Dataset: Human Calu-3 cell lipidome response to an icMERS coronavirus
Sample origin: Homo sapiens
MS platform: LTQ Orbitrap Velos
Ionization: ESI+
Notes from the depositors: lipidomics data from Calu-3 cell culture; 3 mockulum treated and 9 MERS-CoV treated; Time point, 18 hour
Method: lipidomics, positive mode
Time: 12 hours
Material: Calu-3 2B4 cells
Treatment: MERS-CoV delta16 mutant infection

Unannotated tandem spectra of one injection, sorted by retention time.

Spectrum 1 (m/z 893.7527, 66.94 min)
146.982 / 15, 184.073 / 100, 185.077 / 6, 497.313 / 5, 524.576 / 12, 639.147 / 8.

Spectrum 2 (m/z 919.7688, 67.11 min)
146.982 / 19, 184.073 / 100, 185.077 / 6, 550.596 / 7, 639.145 / 29, 715.655 / 8, 737.641 / 11, 832.588 / 9.

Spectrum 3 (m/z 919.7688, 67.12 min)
549.604 / 17, 550.684 / 26, 619.633 / 18, 637.683 / 30, 639.144 / 96, 640.263 / 26, 646.686 / 20, 647.653 / 27, 648.588 / 15, 736.729 / 15, 787.901 / 16, 831.791 / 17, 832.727 / 43, 837.752 / 32, 858.943 / 18, 859.733 / 67, 860.674 / 48, 861.806 / 40, 884.897 / 25, 901.129 / 60, 901.970 / 100, 902.739 / 30.

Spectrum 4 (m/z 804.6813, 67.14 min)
184.028 / 100, 605.658 / 25, 786.860 / 4.

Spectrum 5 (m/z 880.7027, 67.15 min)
184.047 / 53, 579.609 / 10, 580.621 / 27, 581.623 / 31, 603.710 / 11, 604.709 / 36, 605.686 / 48, 739.848 / 5, 819.857 / 9, 820.787 / 100, 821.807 / 55, 837.810 / 9, 863.145 / 5, 863.974 / 8.

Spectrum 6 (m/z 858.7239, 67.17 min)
184.014 / 100, 185.031 / 22, 186.011 / 7, 281.268 / 13, 573.586 / 5, 575.537 / 12, 576.617 / 7, 599.630 / 10, 600.633 / 5, 601.577 / 19, 602.577 / 12, 717.818 / 53, 839.967 / 5, 840.949 / 10.

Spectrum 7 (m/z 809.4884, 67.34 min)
340.049 / 16, 417.512 / 57, 435.520 / 100, 792.581 / 9.

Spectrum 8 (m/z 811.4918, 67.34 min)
340.029 / 27, 341.022 / 8, 342.101 / 16, 418.502 / 56, 419.472 / 34, 435.488 / 100, 436.499 / 92, 627.710 / 7, 751.641 / 30, 752.659 / 21, 767.730 / 6, 792.754 / 10, 793.692 / 26, 794.532 / 16.

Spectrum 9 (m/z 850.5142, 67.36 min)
146.982 / 14, 184.073 / 100, 645.617 / 5, 667.602 / 4, 791.594 / 11.

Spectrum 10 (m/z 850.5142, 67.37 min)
184.021 / 11, 551.450 / 5, 576.596 / 13, 577.614 / 6, 651.656 / 7, 709.771 / 7, 790.751 / 5, 791.685 / 100, 807.761 / 9, 832.056 / 5, 832.872 / 9, 833.918 / 6.

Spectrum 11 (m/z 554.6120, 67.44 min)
296.595 / 29, 297.561 / 33, 535.860 / 100.

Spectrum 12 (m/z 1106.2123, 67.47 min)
296.332 / 5, 552.609 / 54, 553.612 / 100, 554.615 / 51, 555.617 / 6.

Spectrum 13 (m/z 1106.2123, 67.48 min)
552.983 / 86, 553.652 / 100, 554.420 / 34.

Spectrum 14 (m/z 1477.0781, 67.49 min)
601.592 / 42, 602.629 / 29, 603.610 / 5, 604.718 / 7, 856.598 / 6, 873.526 / 13, 874.552 / 19, 875.542 / 90, 876.539 / 100, 877.546 / 7, 878.609 / 6, 881.595 / 5, 882.574 / 6, 899.467 / 6, 900.570 / 11, 901.535 / 7, 902.558 / 6.

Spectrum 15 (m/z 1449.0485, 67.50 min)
574.649 / 13, 575.606 / 17, 576.610 / 18, 601.615 / 31, 602.655 / 16, 827.604 / 15, 847.667 / 48, 848.647 / 38, 849.728 / 50, 853.776 / 12, 854.567 / 19, 855.660 / 71, 871.516 / 12, 872.686 / 16, 873.588 / 100, 874.668 / 46, 875.592 / 63, 876.657 / 20, 899.611 / 12, 900.619 / 24, 1430.349 / 15, 1431.378 / 22.

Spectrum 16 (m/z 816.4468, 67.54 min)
97.925 / 6, 97.926 / 6, 108.936 / 7, 112.946 / 9, 151.101 / 8, 184.074 / 100, 206.111 / 7, 215.269 / 7, 281.173 / 31, 555.192 / 7, 569.442 / 7, 667.305 / 9, 714.469 / 7, 816.442 / 48.

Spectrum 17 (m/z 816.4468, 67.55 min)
183.982 / 100, 184.997 / 7, 476.428 / 5, 477.505 / 9, 478.490 / 5, 631.708 / 10, 675.734 / 80, 756.050 / 5, 756.794 / 5, 757.710 / 25, 773.622 / 5, 797.911 / 16, 798.797 / 39, 799.707 / 18.

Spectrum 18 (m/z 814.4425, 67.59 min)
184.073 / 100, 207.999 / 7, 339.290 / 22, 423.384 / 11, 814.445 / 4.

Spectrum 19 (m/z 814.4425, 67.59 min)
183.948 / 46, 339.371 / 16, 364.327 / 7, 392.321 / 34, 420.379 / 16, 448.395 / 8, 467.449 / 21, 474.437 / 8, 476.440 / 100, 493.549 / 34, 541.560 / 8, 597.652 / 7, 625.666 / 14, 628.753 / 7, 629.605 / 17, 673.740 / 8, 754.194 / 7, 754.939 / 9, 755.734 / 7, 795.847 / 23, 796.789 / 40, 797.764 / 47.

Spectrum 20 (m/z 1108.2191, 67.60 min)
297.335 / 5, 552.609 / 16, 553.612 / 66, 554.615 / 100, 555.617 / 69, 556.621 / 19.

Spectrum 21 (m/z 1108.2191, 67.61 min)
552.846 / 25, 553.840 / 90, 554.729 / 100, 555.662 / 54, 556.664 / 9.

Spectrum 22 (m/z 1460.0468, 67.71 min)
563.754 / 16, 603.564 / 22, 853.477 / 54, 857.602 / 66, 859.517 / 14, 864.740 / 12, 865.522 / 14, 867.646 / 49, 871.585 / 71, 877.904 / 21, 879.517 / 20, 881.772 / 18, 885.599 / 100, 897.477 / 23, 899.579 / 43, 908.169 / 18, 1087.473 / 13, 1177.984 / 16, 1372.545 / 16, 1398.549 / 20, 1400.326 / 29, 1442.388 / 35.

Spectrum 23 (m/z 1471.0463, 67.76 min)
592.616 / 43, 604.782 / 42, 843.814 / 28, 849.524 / 32, 852.681 / 71, 853.673 / 43, 866.210 / 29, 866.912 / 68, 867.686 / 52, 869.552 / 25, 870.720 / 27, 875.555 / 46, 876.608 / 72, 877.591 / 51, 878.609 / 36, 879.521 / 62, 880.599 / 56, 894.680 / 29, 903.450 / 33, 1242.961 / 27, 1411.437 / 34, 1453.196 / 100.

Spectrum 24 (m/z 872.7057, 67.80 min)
183.977 / 100, 608.507 / 5, 687.751 / 12, 813.664 / 8, 853.877 / 7, 854.858 / 12.

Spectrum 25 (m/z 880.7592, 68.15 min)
553.498 / 5, 579.526 / 46, 581.551 / 12, 605.614 / 100, 820.722 / 4, 863.777 / 6.

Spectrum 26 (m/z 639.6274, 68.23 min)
145.064 / 9, 154.986 / 4, 157.887 / 8, 172.986 / 28, 201.025 / 93, 219.142 / 4, 243.107 / 7, 312.298 / 5, 433.210 / 6, 554.765 / 4, 579.507 / 10, 580.526 / 5, 581.567 / 10, 582.543 / 4, 583.349 / 14, 591.840 / 8, 593.653 / 4, 603.650 / 7, 604.624 / 4, 608.778 / 5, 621.516 / 100, 622.596 / 27.

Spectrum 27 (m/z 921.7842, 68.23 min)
109.101 / 4, 146.982 / 19, 184.074 / 52, 185.077 / 5, 247.205 / 5, 296.332 / 4, 370.405 / 6, 552.510 / 5, 552.608 / 100, 639.144 / 12, 716.665 / 7, 737.644 / 5, 738.644 / 13.

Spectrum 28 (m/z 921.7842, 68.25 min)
437.489 / 11, 465.531 / 16, 466.492 / 13, 493.530 / 17, 521.556 / 14, 522.583 / 13, 551.728 / 7, 552.715 / 100, 593.571 / 7, 617.688 / 6, 639.353 / 14, 647.646 / 20, 648.663 / 28, 737.788 / 7, 738.861 / 16, 839.891 / 7, 861.665 / 36, 862.775 / 65, 863.776 / 8, 903.046 / 10, 903.987 / 28, 904.928 / 12.

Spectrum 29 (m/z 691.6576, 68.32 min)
199.092 / 4, 339.328 / 28, 631.653 / 5, 673.754 / 100, 674.760 / 7.

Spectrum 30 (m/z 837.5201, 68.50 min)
249.306 / 6, 291.343 / 8, 305.376 / 8, 319.373 / 12, 333.412 / 13, 340.042 / 100, 347.405 / 13, 349.434 / 8, 462.764 / 39, 480.654 / 9, 578.617 / 6, 652.711 / 8, 654.739 / 7, 777.726 / 22, 778.775 / 95, 779.641 / 6, 781.857 / 6, 793.701 / 9, 794.746 / 6, 819.011 / 13, 819.935 / 27, 820.617 / 41.
